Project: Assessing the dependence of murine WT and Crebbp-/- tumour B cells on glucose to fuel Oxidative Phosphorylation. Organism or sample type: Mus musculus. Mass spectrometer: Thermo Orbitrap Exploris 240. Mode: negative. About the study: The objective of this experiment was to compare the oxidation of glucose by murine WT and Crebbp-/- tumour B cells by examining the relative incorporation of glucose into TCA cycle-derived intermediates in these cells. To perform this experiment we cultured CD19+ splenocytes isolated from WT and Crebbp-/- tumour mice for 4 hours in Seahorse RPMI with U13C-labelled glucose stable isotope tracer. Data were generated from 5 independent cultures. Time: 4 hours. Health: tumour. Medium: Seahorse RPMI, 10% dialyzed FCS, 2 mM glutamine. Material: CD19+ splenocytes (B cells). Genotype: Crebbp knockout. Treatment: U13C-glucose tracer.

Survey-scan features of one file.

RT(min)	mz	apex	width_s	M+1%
6.48	200.932	4.3e4	23	-
6.49	106.041	1.2e5	11	-
6.49	465.121	4.2e4	6	-
6.51	196.075	6.6e5	12	10
6.51	146.082	2.0e5	10	-
6.51	784.150	1.2e5	10	30
6.51	200.951	4.6e4	23	-
6.51	839.000	4.0e4	7	-
6.52	165.021	7.9e4	22	-
6.52	232.051	4.9e4	10	-
6.52	391.026	4.5e4	6	-
6.52	352.064	4.0e4	18	-
6.54	222.098	4.2e4	9	-
6.55	292.069	5.9e5	7	8
6.55	111.020	2.6e5	8	-
6.55	243.062	5.5e4	7	-
6.55	236.096	4.0e4	24	-
6.57	348.888	5.2e4	25	-
6.58	96.968	1.3e5	15	-
6.60	89.970	1.1e5	20	-
6.60	499.656	6.6e4	10	-
6.60	230.072	6.5e4	10	-
6.60	123.949	5.7e4	19	-
6.60	194.095	4.7e4	6	-
6.60	331.480	4.5e4	13	-
6.62	140.976	3.0e5	19	-
6.62	195.976	2.8e5	19	-
6.62	836.675	8.4e4	12	-
6.62	125.946	6.8e4	18	-
6.62	356.983	6.4e4	17	-
6.62	783.671	5.8e4	13	-
6.62	232.069	5.8e4	7	-
6.62	697.996	5.7e4	10	-
6.62	500.322	5.6e4	14	-
6.62	354.986	5.5e4	17	-
6.62	677.665	5.1e4	10	-
6.62	108.920	4.7e4	14	-
6.62	461.991	4.6e4	12	-
6.62	552.659	4.4e4	9	-
6.62	782.340	4.3e4	14	-
6.63	697.330	8.0e4	12	-
6.63	329.483	7.8e4	17	-
6.63	801.339	6.2e4	13	-
6.63	497.659	4.5e4	16	-
6.63	768.000	4.5e4	7	-
6.63	804.002	4.3e4	15	-
6.63	800.008	4.2e4	5	-
6.65	198.954	5.8e5	27	-
6.65	252.942	5.1e5	27	-
6.65	106.041	4.5e5	6	-
6.65	216.018	3.9e5	9	-
6.65	254.939	2.0e5	28	-
6.65	197.958	1.7e5	27	-
6.65	694.667	1.3e5	11	-
6.65	83.025	1.2e5	9	-
6.65	251.945	1.2e5	26	-
6.65	783.006	9.1e4	13	-
6.65	96.972	9.0e4	6	-
6.65	253.942	8.8e4	28	-
6.65	216.965	7.1e4	18	-
6.65	692.670	5.5e4	14	-
6.65	835.343	4.9e4	14	-
6.65	288.877	4.7e4	19	-
6.65	215.015	4.6e4	5	-
6.65	553.325	4.5e4	8	-
6.65	732.000	4.3e4	8	-
6.65	606.328	3.8e4	7	-
6.66	211.001	2.2e5	9	-
6.66	838.006	1.4e5	13	46
6.66	695.333	1.2e5	14	-
6.66	346.891	1.1e5	25	-
6.66	96.972	1.1e5	9	-
6.66	213.008	1.0e5	8	-
6.66	785.003	8.9e4	13	-
6.66	286.880	7.1e4	13	-
6.66	355.984	7.0e4	12	-
6.66	498.991	6.0e4	14	-
6.66	659.997	5.6e4	6	-
6.66	730.002	3.8e4	11	-
6.66	657.999	3.7e4	9	-
6.68	72.943	3.7e5	16	-
6.68	193.979	2.0e5	19	-
6.68	197.973	1.5e5	18	-
6.68	87.973	1.4e5	20	-
6.68	127.015	1.2e5	23	-
6.68	838.672	1.1e5	12	-
6.68	695.999	1.1e5	14	-
6.68	693.336	7.1e4	14	-
6.68	121.033	7.0e4	15	-
6.68	802.005	6.7e4	10	-
6.68	330.481	6.5e4	16	-
6.68	802.671	6.4e4	12	-
6.68	803.336	5.7e4	12	-
6.68	463.988	5.5e4	10	-
6.68	623.996	5.2e4	12	-
6.68	660.663	4.6e4	8	-
6.68	787.000	4.4e4	8	-
6.68	659.331	4.4e4	16	-
6.68	765.337	4.2e4	6	-
6.68	587.994	3.9e4	7	-
6.68	490.489	3.8e4	13	-
6.69	128.035	5.3e5	19	7
6.69	112.999	3.9e5	19	-
6.69	70.946	3.6e5	19	-
6.69	195.811	3.2e5	4	-
6.69	183.082	2.6e5	22	-
6.69	199.805	2.4e5	4	-
6.69	133.052	1.8e5	15	-
6.69	213.077	1.6e5	23	-
6.69	694.001	1.3e5	10	-
6.69	118.993	1.1e5	11	-
6.69	836.009	1.1e5	10	56
6.69	837.341	1.1e5	10	-
6.69	696.664	9.0e4	14	-
6.69	328.484	6.9e4	18	-
6.69	108.029	6.8e4	11	-
6.69	199.954	6.3e4	26	-
6.69	515.992	6.3e4	16	-
6.69	786.335	6.1e4	13	-
6.69	301.983	6.0e4	17	-
6.69	248.979	6.0e4	16	-
6.69	462.989	6.0e4	14	-
6.69	303.980	5.8e4	19	-
6.69	785.669	5.8e4	10	-
6.69	804.668	5.6e4	7	-
6.69	641.664	5.1e4	10	-
6.69	767.335	4.5e4	6	-
6.69	496.993	4.4e4	12	-
6.69	158.082	4.2e4	27	-
6.69	123.048	4.1e4	10	-
6.69	246.982	4.1e4	16	-
6.69	659.057	3.9e4	20	-
6.69	551.993	3.7e4	9	-
6.71	117.019	7.8e5	18	8
6.71	112.986	4.9e5	14	-
6.71	142.973	3.0e5	20	-
6.71	162.982	2.8e5	16	-
6.71	131.035	2.2e5	23	-
6.71	105.019	1.4e5	13	-
6.71	839.338	1.0e5	9	-
6.71	77.016	8.7e4	27	-
6.71	74.940	8.2e4	14	-
6.71	784.004	7.7e4	6	116
6.71	464.986	7.4e4	5	-
6.71	409.986	6.9e4	5	-
6.71	199.970	4.9e4	16	-
6.71	621.999	4.8e4	10	-
6.71	250.976	4.6e4	18	-
6.71	640.998	4.5e4	11	-
6.71	171.832	4.2e4	9	-
6.71	168.989	3.9e4	6	-
6.71	210.077	3.7e4	16	-
6.72	88.004	7.8e5	17	5
6.72	116.035	2.0e5	25	-
6.72	119.035	1.5e5	25	-
6.72	144.970	1.2e5	19	-
6.72	145.051	9.8e4	25	-
6.72	100.971	5.2e4	25	-
6.72	132.030	4.5e4	12	-
6.72	128.010	4.2e4	18	-
6.74	87.009	7.5e5	29	5
6.74	89.024	3.5e5	72	-
6.74	102.020	2.0e5	17	-
6.74	130.889	1.7e5	6	-
6.74	173.046	1.5e5	112	-
6.74	128.892	1.5e5	6	-
6.74	146.867	9.9e4	6	-
6.74	144.870	9.3e4	24	-
6.74	72.993	8.9e4	18	-
6.74	164.039	7.0e4	7	-
6.74	142.051	6.9e4	55	-
6.74	132.886	6.7e4	4	-
6.74	112.015	4.8e4	41	-
6.74	197.093	4.5e4	23	-
6.75	331.919	5.4e5	6	-
6.75	157.037	4.1e5	4	-
6.75	311.912	4.0e5	6	-
6.75	336.898	3.3e5	6	15
6.75	157.051	2.5e5	108	-
6.75	96.922	1.8e5	6	-
6.75	406.902	1.7e5	4	-
6.75	129.056	1.7e5	55	-
6.75	188.093	1.1e5	6	-
6.75	90.019	1.0e5	21	-
6.75	174.947	8.0e4	7	-
6.75	113.024	8.0e4	90	-
6.75	334.913	7.8e4	6	-
6.75	335.902	7.1e4	4	-
6.75	212.092	6.7e4	10	-
6.75	357.954	6.1e4	4	-
6.75	181.029	6.0e4	8	-
6.75	139.985	5.8e4	4	-
6.75	434.893	5.7e4	4	-
6.75	355.957	5.1e4	4	-
6.75	103.040	4.9e4	31	-
6.75	278.928	4.7e4	4	-
6.75	146.046	4.7e4	17	-
6.75	415.913	4.4e4	4	-
6.75	239.004	4.1e4	6	-
6.75	174.077	3.8e4	6	-
